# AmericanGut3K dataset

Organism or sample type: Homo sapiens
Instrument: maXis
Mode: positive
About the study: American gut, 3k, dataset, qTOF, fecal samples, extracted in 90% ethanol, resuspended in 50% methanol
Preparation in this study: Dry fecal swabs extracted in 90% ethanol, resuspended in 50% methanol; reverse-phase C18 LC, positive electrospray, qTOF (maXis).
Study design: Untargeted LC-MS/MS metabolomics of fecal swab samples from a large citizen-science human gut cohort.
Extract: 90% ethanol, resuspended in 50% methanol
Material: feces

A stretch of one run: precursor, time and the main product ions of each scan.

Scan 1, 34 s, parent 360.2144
  Peak m/z     height
   86.0975          2
  100.0688          3
  117.0998          2
  126.1287          3
  154.0865          9
  156.0735          3
  166.1006          3
  172.1010          9
  182.1223          2
  187.1437          3
  189.1252          4
  199.0715          2
  200.0859          3
  214.1065          2
  224.0979          3
  229.1181          3
  232.0202          2
  234.0772          2
  242.1869          2
  243.1684         16
  248.0971          3
  253.1332          3
  260.1943          7
  277.1175          3
  286.1431          2
  296.0991          2
  300.0906          2
  306.0954          4
  313.0282          2
  318.2215          2
  323.1580          2
  336.0401          3
  340.1502          3
  341.1260          3
  358.1718          2
  360.2136        100

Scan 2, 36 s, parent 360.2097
  Peak m/z     height
  100.0377          3
  123.0894          2
  125.0593          3
  126.0005          2
  126.1296          5
  128.0698          5
  130.0850          2
  140.0203          2
  143.0306          3
  143.1149          3
  146.0929          4
  153.0707          2
  154.0912          3
  166.1020          3
  169.0937          4
  172.0611          2
  172.0964         11
  188.0411          3
  189.1241          3
  204.0794          4
  215.1451          2
  220.1206          2
  226.0801          2
  226.1096          2
  231.1011          3
  234.0416          2
  243.1744         17
  260.2013          3
  272.1266          2
  283.0829          3
  315.0525          3
  326.0846          3
  344.1659          4
  358.1678          5
  358.2029          5
  360.2126        100

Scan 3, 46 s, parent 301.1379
  Peak m/z     height
  101.0625         14
  109.0485         11
  111.0431         11
  118.0874         10
  122.0634         11
  126.0926         11
  128.0675         27
  129.0701         13
  134.0567         10
  139.0531         10
  140.0700         15
  150.0875         10
  156.0742         13
  157.1042         10
  166.0873         17
  179.0719         10
  181.1368         20
  189.0988         10
  206.0425         10
  212.1046         13
  221.1098         12
  224.1300         11
  241.0977         15
  247.0763         13
  257.1702         15
  263.1044         10
  274.0943         10
  277.2884         17
  283.1263         96
  283.1744         15
  284.1306         19
  286.0837         13
  299.0695         17
  299.1247         16
  299.1605         48
  301.1399        100

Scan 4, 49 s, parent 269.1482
  Peak m/z     height
   84.0797         88
   91.0547         38
   98.9803         43
  105.0292         43
  108.0806         43
  109.0273         40
  120.0817         50
  121.0877         60
  123.0533         40
  139.0719         38
  146.1018         68
  150.0575         47
  152.0564         34
  154.9865         54
  165.0643         44
  167.0149         68
  168.0635         53
  169.0962        100
  176.0786         43
  180.0581         43
  183.0772         35
  206.1194         49
  207.0601         37
  208.0008         40
  219.0128         37
  221.0854         35
  223.1417         46
  224.0566         47
  225.1213         43
  228.1216         37
  232.1012         38
  241.1263         51
  243.1152         38
  247.0622         46
  252.0944         41
  267.1344         60

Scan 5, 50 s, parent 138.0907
  Peak m/z     height
   79.0178         11
  138.0917        100

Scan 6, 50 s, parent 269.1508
  Peak m/z     height
   87.1050          3
   96.0417          3
  102.0641          3
  119.0836          3
  124.0520          3
  140.0362          3
  150.0838          4
  168.0600          6
  169.0969         18
  170.1053          4
  178.0829          3
  182.0360          3
  182.0811          5
  189.1062          3
  191.0453          5
  191.9959          3
  192.1008          3
  195.1283          3
  198.1362          3
  205.0711          3
  207.0972          4
  209.0976          3
  210.0769          3
  222.1203          3
  223.0805          3
  225.1194          3
  236.0521          4
  241.1173          3
  242.0910          3
  251.0974          3
  253.0727          3
  253.1141          5
  254.0370          3
  262.1125          3
  264.8896          3
  269.1507        100

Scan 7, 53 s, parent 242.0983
  Peak m/z     height
   83.0570          6
   84.0803          7
   85.0248          7
   86.0945          7
   97.0388          7
  103.0290          5
  110.0994         11
  112.0756          6
  113.0762          5
  119.0687          6
  132.1018          6
  138.0226          5
  138.0523          6
  142.0470          8
  146.0939          5
  152.0679          6
  172.9454          7
  173.9879          7
  177.0692         12
  178.0762          6
  180.0659          6
  181.0468          6
  195.0504          8
  195.0726         11
  197.0958          7
  197.1287          6
  198.0595          8
  206.0301         10
  206.0733          7
  213.0902          6
  213.9754          8
  216.1379          6
  224.1169          7
  225.1102          5
  226.0169          7
  242.0999        100

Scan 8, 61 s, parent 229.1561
  Peak m/z     height
   75.0238         11
  105.0683         25
  114.0518         14
  116.0741         15
  118.9424         11
  125.0564         10
  128.0531          8
  129.0988         18
  130.0858          9
  133.0305         27
  140.9960          9
  149.0595         14
  154.0158         12
  159.0908          9
  171.0540         10
  175.0799         11
  182.0319         10
  182.0804         11
  182.1177         46
  185.1296         15
  186.9238          8
  186.9522          9
  192.0595         11
  196.1254         19
  197.0453         13
  197.1144         12
  201.1637         11
  204.9639         15
  205.0351         16
  210.0790         21
  210.1126         13
  211.0595         10
  212.1646         11
  221.0803         14
  227.1174          9
  229.1529        100

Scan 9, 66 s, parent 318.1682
  Peak m/z     height
   75.0561          9
   84.0791          6
   98.0584          7
  100.0750          7
  134.0658         11
  138.0621         10
  140.0724          8
  141.0233          9
  146.1058          7
  156.1061          7
  171.0083          9
  180.0704         10
  196.0992          7
  200.1381          6
  228.1075         21
  231.8990          8
  232.1069          9
  238.1145          9
  255.0232          9
  255.1279          8
  259.0832         13
  271.0500          7
  272.1200         11
  273.0881          8
  273.1092          8
  274.1515         11
  281.0689          7
  282.0858          8
  283.0309         11
  283.1206          9
  298.1226          8
  298.1544          7
  299.2599         10
  300.0662          7
  316.1757         18
  318.1642        100

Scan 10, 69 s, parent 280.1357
  Peak m/z     height
   89.0565          6
  113.1096          6
  116.0724         19
  117.0750          9
  122.0340          5
  123.0667          9
  134.0579          6
  136.0749        100
  137.0777          6
  149.1055         11
  151.0907          5
  152.0267          7
  162.0453          5
  167.1482          5
  173.0969          5
  178.1094          6
  202.1019          8
  203.1379          7
  213.0607          6
  215.1351          6
  218.0747          6
  222.1125          6
  228.1069          7
  235.2002          6
  236.0926          9
  249.0548          4
  251.1046          6
  253.2520          5
  262.1121          6
  262.1472          6
  262.8991          6
  263.1006          5
  264.0853          6
  265.1277          6
  278.1426          5
  280.1383         14

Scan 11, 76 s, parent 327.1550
  Peak m/z     height
  108.0857         12
  110.0599         10
  134.9780         12
  136.0757          9
  145.0876          9
  154.9460         12
  166.0600          9
  168.0640         16
  180.1075         13
  189.0874          9
  191.1034         12
  194.0868         10
  194.1198         10
  195.0914         12
  195.1105         17
  209.0528         10
  209.0892          9
  223.1456         12
  227.0289         12
  227.1044         28
  228.0889         12
  229.0868         10
  230.9657          9
  231.1263         10
  234.1447         10
  237.9962         11
  256.0616         11
  262.1436         13
  264.1208         22
  279.0983          9
  284.1354          9
  291.0962         12
  295.0586         17
  307.1331         11
  311.0379         11
  327.1576        100

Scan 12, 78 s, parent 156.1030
  Peak m/z     height
   83.0475          5
  112.0714          4
  127.0408          6
  129.1137          9
  156.1010        100

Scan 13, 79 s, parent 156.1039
  Peak m/z     height
   79.0199          7
   93.0421          7
  113.0551          5
  119.0352          8
  121.1046          8
  127.1017         12
  131.0243          9
  139.0747          6
  149.9845          6
  156.1022        100

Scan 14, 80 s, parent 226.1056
  Peak m/z     height
   83.0502          8
   93.0673          6
   95.0470          9
  101.0591          7
  124.0735          6
  125.0693         12
  126.0544         41
  141.0005          6
  152.0696          7
  152.0904          8
  165.0639          5
  179.0523          5
  181.0882          7
  182.0017          7
  182.0836          7
  182.1246          9
  183.0365          6
  189.0688          7
  192.0459          8
  196.9905          6
  197.0909         19
  198.1051          6
  204.0235          6
  204.9431          6
  208.0534          6
  210.0392          7
  219.0846          9
  219.8697          8
  226.1048        100

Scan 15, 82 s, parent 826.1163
  Peak m/z     height
  142.0309          5
  162.0226          7
  168.8677          8
  185.9559         10
  188.0695         42
  205.0965         33
  227.9236          7
  230.0071          6
  245.9316          5
  269.9377         12
  270.0989          6
  278.1105          6
  289.9624          6
  309.9527          5
  311.2144          6
  324.0218          7
  325.0605          6
  343.0005          8
  390.0379          5
  413.9874          9
  455.9889          9
  477.9890         11
  539.9463          6
  539.9941          8
  553.6252          6
  576.1705          8
  592.0997          8
  602.0247          6
  621.9709         11
  622.0279        100
  622.9892          5
  623.0403          9
  656.6627          6
  696.1020          8
  702.0396          7
  718.3530         10

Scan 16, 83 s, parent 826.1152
  Peak m/z     height
  122.9893          5
  143.0692          4
  146.0574          6
  159.0888          6
  172.9970          4
  188.0727         20
  190.0779          3
  205.0987         25
  238.0993          3
  248.9137          3
  249.9579          3
  275.0601          3
  309.9474          4
  323.1371          4
  373.9557          3
  381.0859          3
  385.0663          4
  391.9703          3
  393.9669          5
  437.0774          3
  455.9930          5
  457.9911          4
  479.2477          4
  489.5144          4
  506.1437          4
  539.9900          4
  556.0739          3
  622.0276        100
  623.0351         19
  624.0400          3
  765.4026          4
  788.1583          5

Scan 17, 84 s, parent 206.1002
  Peak m/z     height
  117.0567          3
  118.0647          9
  132.0797          6
  143.0715          4
  144.0801          7
  146.0600         32
  159.0909          9
  170.0600          4
  188.0705        100
  189.0735         13

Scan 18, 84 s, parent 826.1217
  Peak m/z     height
  146.0611          6
  159.0893          4
  188.0697         26
  189.0714          7
  203.7665          4
  205.0949         33
  206.0968          8
  263.9467          3
  269.9297          3
  353.1231          3
  371.1251          3
  415.1317          3
  427.1217          4
  477.9810          3
  492.5770          3
  585.6024          3
  600.0209          3
  621.9426          5
  622.0305        100
  622.2265          4
  623.0339         15
  624.0428          4
  643.9973          3
  649.4853          4
  751.1264          4
  822.2598          4

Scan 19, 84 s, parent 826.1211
  Peak m/z     height
  146.0597          3
  188.0715         17
  205.0945         25
  289.9333          3
  475.9944          5
  540.0132          5
  558.0138          7
  622.0285        100
  623.0329         11

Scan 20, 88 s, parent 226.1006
  Peak m/z     height
   83.0527         18
  101.0609         42
  121.1044         19
  125.0658         13
  126.0547        100
  137.0211         26
  150.0634         13
  157.0181         18
  157.0520         16
  163.9610         16
  181.1001         13
  184.9871         22
  186.9576         18
  197.0978         23
  204.0522         12
  207.1093         25
  209.0906         19
  220.0492         16

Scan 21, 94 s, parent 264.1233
  Peak m/z     height
   88.0418          7
  115.0546          5
  118.0668          7
  123.0811          7
  130.0641          6
  130.9316          5
  131.0321         12
  134.0938         14
  149.1061          7
  152.0531          8
  160.0746         12
  160.1161          6
  161.0040          5
  163.0843          7
  172.0578          4
  173.0455          6
  176.1032          7
  177.0057          4
  177.0758          5
  178.0800          6
  192.0672          5
  192.0874          4
  196.0793         10
  202.0680          5
  203.1153          5
  208.0942          6
  209.0444          7
  217.1088          4
  219.1136          5
  221.9829          6
  235.0565          6
  239.1506          4
  244.0239          4
  252.0227         10
  264.1215        100

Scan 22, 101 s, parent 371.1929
  Peak m/z     height
   79.0220         10
   96.0453         10
  138.0923          8
  140.1358          9
  146.0929         54
  153.9738          8
  165.0742         11
  187.1154          9
  188.7735         10
  191.0519          8
  197.0591         14
  199.0414         10
  199.1642         10
  200.1095         19
  207.0611          9
  212.1042         17
  239.0542         10
  240.1178          8
  242.1236         10
  246.0692          9
  248.0595         10
  254.0861         21
  269.1632          9
  269.9380          9
  293.1079          8
  294.1417         11
  295.0806         12
  298.1323          9
  301.0028         23
  319.0178         56
  326.1738         13
  327.1466         10
  352.1830         12
  362.0052          9
  369.1755         22
  371.1922        100

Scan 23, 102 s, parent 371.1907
  Peak m/z     height
  119.0907          4
  142.1249          4
  146.0939         12
  166.1002          4
  178.0917          4
  185.1031          5
  186.0911          4
  187.1057          5
  201.1158          6
  210.0897          4
  211.1161          5
  215.0703          4
  218.0992          4
  226.1685          5
  242.1141          8
  244.0994          4
  252.1204          4
  253.0720          4
  262.0760          5
  275.0707          5
  276.1350          4
  283.1642          4
  295.0253          4
  309.0588          4
  310.0754          5
  319.0163         15
  325.1178          4
  331.0004          5
  336.1133          4
  340.0053          4
  342.0136          4
  353.1417          4
  369.1734         11
  369.2251          6
  371.1920        100

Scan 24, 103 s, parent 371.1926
  Peak m/z     height
  124.0403          5
  125.1115          5
  130.0863         11
  137.0324          5
  146.0917         12
  186.0842          6
  196.1725          5
  198.0817          5
  200.1015          8
  225.0572          9
  228.0948          5
  236.9756          5
  238.0993          7
  242.1105         16
  250.0447          6
  254.7503          6
  271.9290          4
  277.0044         13
  277.8157          6
  294.1002          5
  299.0460          6
  319.0143          8
  322.0200          5
  324.1720          5
  326.1875          5
  327.1564          4
  337.0284          5
  351.0081          5
  353.1852          5
  354.1960          5
  360.0128          4
  361.4380          5
  364.0851          5
  369.1315          5
  369.1614          7
  371.1914        100

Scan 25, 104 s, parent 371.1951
  Peak m/z     height
  104.0693          4
  133.0772          5
  140.0298          3
  144.0843          3
  153.0651          4
  154.0844          3
  155.0810          4
  165.0610          5
  168.0788          6
  172.1392          4
  181.0616          4
  196.1368          4
  200.1064         21
  205.1345          3
  221.1328          4
  224.1330          6
  242.1135         13
  247.0647          6
  247.9289          6
  258.9990          5
  271.1472          4
  278.1161          4
  294.0093          3
  298.9660          3
  303.9269          5
  317.0502          5
  319.0216         10
  323.1030          5
  325.0312          3
  326.0768          3
  327.0286          3
  334.1273          3
  336.0840          4
  336.1547          8
  369.1642         11
  371.1909        100

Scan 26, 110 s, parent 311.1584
  Peak m/z     height
  101.0627          7
  111.0545          8
  136.0716          4
  143.0338          4
  145.0358          4
  153.1026          5
  166.0795          5
  170.9957          5
  181.0610          4
  181.2071          6
  199.8876          4
  202.0757          4
  211.1066         41
  213.1159          7
  221.1795          4
  221.8595          5
  223.0652          4
  233.1044          4
  239.0398          4
  248.0968          4
  249.0772          4
  249.1185          5
  250.1058          5
  253.0730         14
  254.0753          5
  264.1310          4
  281.1222          5
  288.0839          4
  290.1466          6
  291.0984          5
  293.1221          5
  294.1178          4
  295.1776          4
  299.7363          5
  309.1452          7
  311.1603        100

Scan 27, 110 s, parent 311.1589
  Peak m/z     height
  102.0597          7
  107.0460          5
  109.0974          5
  111.0541         17
  118.0825          5
  120.0754          5
  131.0741          5
  133.0144          5
  140.0387         10
  147.0757          5
  151.0802          6
  161.1006          7
  164.0755          6
  184.0427          5
  185.0774          5
  192.0605          6
  193.0971          6
  195.1439          5
  211.1062         82
  218.1216          5
  229.0674          5
  243.0347          5
  253.0727          7
  253.1324          6
  273.0688          7
  279.1382          8
  280.0461          5
  291.0755          7
  292.1188          5
  293.1501          6
  295.1790          7
  302.0066          5
  303.0750          5
  304.0828          5
  309.0503          5
  311.1589        100

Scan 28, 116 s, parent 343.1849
  Peak m/z     height
  101.0632          4
  115.0823          3
  118.0871          4
  130.0466          4
  138.9861          3
  141.0970          4
  142.0705          7
  155.0275          3
  163.0818          4
  166.0876          5
  172.1026          3
  175.0816          4
  181.0651          5
  195.9993          4
  198.0818          5
  204.0656          8
  211.1239          4
  213.0854         15
  213.1624          3
  215.1182          5
  229.1576         16
  248.0440          4
  252.1048          3
  296.2376          4
  297.1105          4
  309.1400          4
  311.1627          4
  311.9980          4
  316.0891          4
  324.0607          6
  325.1569          6
  326.1749          5
  336.6796          4
  341.0918          6
  341.1645         10
  343.1884        100

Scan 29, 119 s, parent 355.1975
  Peak m/z     height
   88.0393          3
  120.0778          4
  132.1023          4
  134.0973          6
  146.0607          3
  152.0835          4
  157.0605          3
  166.0535          3
  182.1187          3
  192.0469          3
  196.0271          5
  198.1230          7
  209.1041          3
  210.1228          4
  215.1280          4
  225.1397          3
  237.1145          3
  238.1463          3
  254.1510          3
  255.1544          3
  265.0989          4
  267.1234          4
  268.0960          3
  276.1568          4
  278.1046          3
  292.1377          4
  304.0746          4
  319.1678          3
  325.1781          3
  336.1478          4
  337.1445          6
  339.1196          5
  348.1938          4
  353.1809          9
  353.2231          3
  355.1990        100

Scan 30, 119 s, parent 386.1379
  Peak m/z     height
  101.0680          5
  123.0259          4
  124.0335          4
  136.8907          4
  140.0513          7
  145.0521          4
  151.0214          4
  182.0666          8
  183.1111          6
  196.0600          4
  196.0962          6
  209.0938          4
  212.1018          5
  221.1014          4
  224.0332          4
  236.1252          4
  242.0864          5
  243.1238          4
  249.0759          4
  272.9547          4
  276.0687          5
  287.1700          4
  294.0777          4
  294.1751          4
  311.1383          4
  343.2195          5
  352.1148          5
  356.0826          4
  359.2586          5
  360.6629          4
  367.1516          4
  369.1657          5
  384.1537          5
  384.1810          5
  384.2203          9
  386.1391        100

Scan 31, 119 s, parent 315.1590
  Peak m/z     height
   81.0332          7
   84.0444         10
   95.0675          8
  101.0571          7
  111.0601         13
  116.0720         13
  118.0380          8
  143.0790          8
  144.1018          7
  150.0990         10
  183.0728          9
  193.1041          7
  198.0737          9
  200.0357         11
  205.0652          8
  207.0963          8
  209.0934         11
  213.0990          7
  214.1337          9
  215.1422         27
  217.1009         13
  218.0762         12
  229.1498         13
  236.0882         12
  246.1093          8
  253.1221         16
  254.1229          7
  257.0625          9
  258.0981          8
  263.1258          8
  269.1092         15
  271.1671         21
  277.1188          8
  278.1021         19
  313.1774         18
  315.1572        100

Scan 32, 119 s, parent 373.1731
  Peak m/z     height
  216.1008          3
  283.1425         10
  284.1371          3
  311.1670          4
  353.1798          5
  371.1086          5
  371.1931        100
  373.1730         73

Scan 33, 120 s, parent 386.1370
  Peak m/z     height
   95.0902          4
   97.0779          3
  116.0577          3
  116.0730          4
  120.0767          3
  138.0331          3
  144.1151          3
  149.1094          3
  152.0701          4
  172.1074          3
  181.0155          5
  200.0860          4
  202.0796          4
  208.0763          3
  217.1296          3
  221.1334          4
  245.0875          3
  249.0788          4
  252.0745          3
  258.1044          3
  270.1970          3
  297.1672          4
  318.0834          3
  322.1306          3
  340.1943          4
  346.1060          3
  368.1078          6
  368.1632          3
  369.1179          3
  369.8446          4
  370.0318          3
  370.1639          3
  371.1815          4
  384.1435          7
  384.1778          5
  386.1374        100

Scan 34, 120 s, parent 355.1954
  Peak m/z     height
   84.0440          4
   96.0436          5
  130.0501          5
  135.0505          4
  146.0644          6
  148.0736          6
  154.0004          4
  164.0732          6
  168.1018          5
  181.1012          6
  191.1073          6
  196.1002          7
  205.1137          6
  207.0746          5
  210.1090          7
  216.0753          6
  220.1104          5
  225.0750          8
  239.1255          5
  247.1453          4
  256.0990          4
  281.0440          5
  303.1227          5
  307.1385          7
  311.1335          5
  331.1981          5
  336.1551          6
  337.1357          5
  337.1886          4
  339.1429          5
  340.1405          5
  348.2101          5
  349.1823          4
  353.1690         13
  353.2162          5
  355.1949        100

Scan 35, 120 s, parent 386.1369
  Peak m/z     height
  124.0379          5
  129.0981          4
  153.0150          4
  153.0706          4
  160.0732          5
  183.0631          4
  189.0737          4
  192.0571          4
  204.0969          9
  209.9602          4
  211.1200          5
  213.1635          4
  215.0752          4
  217.1161          4
  232.0634          4
  238.0657          4
  242.0976          4
  244.0888          4
  247.0588          4
  248.0735          8
  251.1495          4
  263.1152          4
  284.1992          4
  298.0295          4
  299.1761          4
  303.0521          4
  321.1429          4
  339.1618          4
  342.1353          4
  343.1835         12
  352.0960          6
  356.1180          6
  366.1586          4
  368.1333          7
  384.1737         14
  386.1367        100

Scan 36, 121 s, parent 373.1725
  Peak m/z     height
   86.0968          3
  235.1302          3
  271.1387          4
  283.1406          9
  355.1580          5
  371.1925        100
  371.2375          5
  373.1700         92

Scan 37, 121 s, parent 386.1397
  Peak m/z     height
  115.0784          4
  116.0680          4
  122.0632          5
  127.0220          4
  139.0420          5
  140.0554         11
  142.0835          4
  146.0924          7
  151.0404          4
  156.1001          8
  166.1212          4
  167.1203          4
  168.0771          6
  174.1149          4
  182.0798          8
  187.1082          8
  192.0924          4
  193.1027          5
  196.1026          5
  198.1095          5
  220.1336          4
  222.1153          5
  226.1273          4
  228.1087          4
  248.0672          4
  254.1305          4
  293.1114          5
  306.1282          6
  324.1189          4
  341.1400          5
  366.1690          4
  368.1236          7
  374.0380          4
  384.1544          4
  384.1881          9
  386.1383        100

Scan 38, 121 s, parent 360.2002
  Peak m/z     height
   81.0314         15
   86.0961         17
  102.0914         48
  120.0788         40
  123.1147         38
  128.0700         25
  145.0692         17
  181.0924         26
  185.1130         16
  188.0757         14
  193.1028         29
  197.1293         17
  198.0590         20
  200.0918         24
  209.0887         23
  214.1088         15
  218.1479         17
  225.1318         18
  230.0544         15
  239.1244         15
  255.0590         20
  262.0820         17
  266.0847         21
  271.1127         20
  285.1462         16
  295.1469         15
  325.1154         18
  338.1063         15
  340.1765         20
  341.1574         20
  342.1361         18
  343.1416         21
  358.1358         25
  358.1830         15
  358.2697         15
  360.2015        100

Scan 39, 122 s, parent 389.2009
  Peak m/z     height
  140.0689          5
  142.0832          3
  144.1235          3
  155.1108          4
  171.1069          4
  188.0984          6
  189.1362          3
  207.1219          3
  219.1297          5
  231.1192          4
  244.1251          4
  248.1524          4
  253.0832          4
  253.1246          3
  253.1629          5
  271.1249          4
  272.1210          3
  276.1023          4
  280.1477          3
  284.1886          3
  296.1337          3
  298.1676          6
  299.1680          5
  314.1720          3
  325.1893          3
  334.1992          3
  335.0757          4
  342.1571          3
  343.1832          4
  344.1245          9
  356.0799          4
  365.1371          3
  370.1350          8
  387.1430         23
  387.1780         18
  389.2035        100

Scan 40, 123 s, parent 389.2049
  Peak m/z     height
  136.0728          6
  149.0326          5
  150.0984          6
  152.0833          6
  164.1143          5
  166.0653          9
  168.0707          5
  177.0563          5
  187.1095          8
  195.0900          5
  198.1145         17
  209.0506          5
  211.1172          6
  216.0634          5
  219.1412          7
  226.1498          5
  227.0967          5
  240.1110          7
  248.1487          6
  269.0951          5
  297.1565          9
  298.2133          7
  299.0507          5
  299.1714         24
  325.1786          6
  339.1639          6
  342.1383          9
  355.1035          6
  358.1573          6
  369.2002          5
  370.1484          5
  380.6822          5
  382.6615          5
  387.1456         17
  387.1863         27
  389.2038        100
